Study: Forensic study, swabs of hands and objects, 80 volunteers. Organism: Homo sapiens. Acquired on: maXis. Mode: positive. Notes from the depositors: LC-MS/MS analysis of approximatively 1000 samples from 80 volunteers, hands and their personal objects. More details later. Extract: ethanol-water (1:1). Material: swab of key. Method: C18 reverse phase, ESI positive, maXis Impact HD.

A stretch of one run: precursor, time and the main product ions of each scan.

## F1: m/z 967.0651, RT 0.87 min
over 60%	922.013
25 to 60%	923.006
5 to 25%	847.471 288.027 789.992 445.724 862.858 237.952 181.083 270.130 474.918 467.849 479.682 427.083 223.095 924.014 411.950 433.959

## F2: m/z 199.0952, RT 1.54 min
over 60%	199.098 181.088
25 to 60%	132.052 153.089 95.054 115.982 162.940 94.069 177.013 123.105 114.984 123.050 168.050 170.985 106.990 139.071 130.967 180.086

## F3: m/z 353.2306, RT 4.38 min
over 60%	353.229
5 to 25%	351.211 319.183 121.037 334.804 263.186 141.125 291.186 301.183 244.164 91.055 161.101 183.127 214.143 283.175 169.067 238.108 257.180

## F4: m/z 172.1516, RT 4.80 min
over 60%	172.153
25 to 60%	125.101 81.069
5 to 25%	114.091 142.125 129.110 155.122 155.113 122.084 153.086 109.097 110.109 128.108 153.020 109.062 115.095 155.107 111.043

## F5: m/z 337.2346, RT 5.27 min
over 60%	337.236
25 to 60%	335.221
5 to 25%	157.093 151.113 317.212 335.174 253.128 152.043 327.137 110.031 327.655 149.134 179.140 155.920 95.049 243.125 177.166 251.181

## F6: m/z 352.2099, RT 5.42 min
over 60%	352.214
25 to 60%	172.127 317.208 315.235 172.101 333.173 85.063 165.128 109.099 335.234 236.790 121.063 129.058 141.094 97.026 93.072 237.109 135.086

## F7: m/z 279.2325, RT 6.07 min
over 60%	279.231
25 to 60%	123.116 81.071 95.084 109.102 105.069 151.148
5 to 25%	163.110 153.098 193.138 165.140 167.087 135.085 181.125 85.103 174.142 223.169 225.115
